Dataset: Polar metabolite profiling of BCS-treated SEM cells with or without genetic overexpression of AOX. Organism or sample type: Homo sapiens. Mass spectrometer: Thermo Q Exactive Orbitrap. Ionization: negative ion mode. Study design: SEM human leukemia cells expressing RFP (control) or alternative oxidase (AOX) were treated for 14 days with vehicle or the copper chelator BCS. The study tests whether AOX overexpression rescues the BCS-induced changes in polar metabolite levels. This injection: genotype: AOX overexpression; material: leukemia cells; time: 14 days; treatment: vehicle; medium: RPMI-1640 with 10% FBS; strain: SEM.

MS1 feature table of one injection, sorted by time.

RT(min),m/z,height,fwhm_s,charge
9.98,446.033,5.4e4,9,-
9.98,148.994,5.4e4,9,-
9.98,567.116,5.1e4,13,-
9.98,128.980,5.1e4,7,-
10.01,121.029,9.0e5,12,-
10.01,218.031,4.9e5,24,-
10.01,127.999,2.6e5,33,-
10.01,197.994,1.1e5,25,-
10.01,173.118,8.0e4,7,-
10.01,191.008,7.3e4,6,-
10.01,377.017,7.2e4,26,-
10.01,168.984,7.0e4,13,-
10.01,145.087,6.4e4,10,-
10.01,128.007,5.9e4,7,-
10.01,100.040,5.8e4,18,-
10.01,138.014,5.7e4,7,-
10.03,83.014,8.9e5,18,-
10.03,71.014,6.6e5,7,-
10.03,112.988,6.0e5,9,-
10.03,584.124,2.9e5,13,-
10.03,566.114,2.7e5,15,-
10.03,191.010,2.4e5,18,-
10.03,147.035,2.0e5,18,-
10.03,147.024,2.0e5,18,-
10.03,191.027,1.8e5,15,-
10.03,129.023,1.3e5,12,-
10.03,155.108,7.5e4,31,-
10.03,125.061,6.5e4,41,-
10.03,299.039,6.2e4,15,-
10.03,263.017,5.9e4,12,-
10.03,174.964,5.7e4,7,-
10.03,201.077,5.4e4,19,-
10.03,224.028,5.2e4,6,-
10.05,339.057,1.2e5,12,1
10.06,88.012,2.6e5,21,-
10.06,163.062,1.2e5,154,-
10.06,146.983,9.9e4,12,-
10.06,505.030,9.0e4,6,-
10.06,209.041,7.7e4,10,-
10.06,177.004,6.9e4,19,-
10.06,141.056,6.7e4,28,-
10.06,588.095,6.2e4,15,-
10.06,301.018,4.9e4,18,-
10.08,343.029,1.9e5,20,1
10.08,423.039,4.8e5,18,-
10.08,441.049,3.2e5,18,-
10.08,502.980,1.6e5,18,-
10.08,602.134,1.2e5,9,-
10.08,346.056,1.0e5,13,-
10.08,146.018,9.7e4,9,-
10.08,251.017,9.1e4,20,-
10.08,216.020,8.5e4,18,-
10.08,197.913,6.3e4,9,-
10.08,789.145,6.0e4,6,-
10.08,585.128,6.0e4,13,-
10.08,637.052,5.9e4,17,-
10.08,358.994,5.8e4,20,-
10.08,114.056,5.5e4,25,-
10.08,346.024,5.0e4,10,-
10.08,229.145,5.0e4,6,-
10.10,405.029,2.2e5,21,-
10.11,257.981,6.5e5,3,-
10.11,306.985,6.0e5,3,1
10.11,425.003,5.7e5,16,-
10.11,443.013,4.9e5,17,1
10.11,365.054,4.9e5,7,1
10.11,347.043,3.9e5,7,1
10.11,217.016,2.8e5,16,-
10.11,364.991,2.6e5,3,1
10.11,374.041,2.2e5,3,-
10.11,520.990,1.8e5,16,1
10.11,138.986,1.4e5,7,-
10.11,294.994,1.4e5,24,-
10.11,617.032,1.3e5,4,1
10.11,364.057,1.3e5,5,-
10.11,487.021,1.2e5,15,-
10.11,346.047,9.8e4,6,-
10.11,387.067,9.1e4,4,-
10.11,376.042,9.0e4,4,-
10.11,381.543,9.0e4,9,-
10.11,539.001,8.9e4,12,-
10.11,599.020,8.5e4,9,-
10.11,447.991,7.5e4,14,-
10.11,586.992,6.9e4,4,-
10.11,89.013,6.9e4,12,-
10.11,211.134,6.8e4,64,-
10.11,323.029,6.6e4,9,-
10.11,259.985,6.5e4,6,-
10.11,335.043,6.0e4,4,-
10.11,635.045,5.5e4,13,-
10.11,227.165,5.5e4,4,-
10.11,601.072,5.0e4,12,-
10.13,361.039,1.7e5,16,-
10.13,640.032,7.1e4,12,-
10.13,121.029,7.5e5,9,-
10.13,130.998,3.6e5,19,-
10.13,281.028,1.7e5,18,-
10.13,208.046,1.3e5,16,-
10.13,133.087,8.5e4,85,-
10.13,86.033,8.0e4,18,-
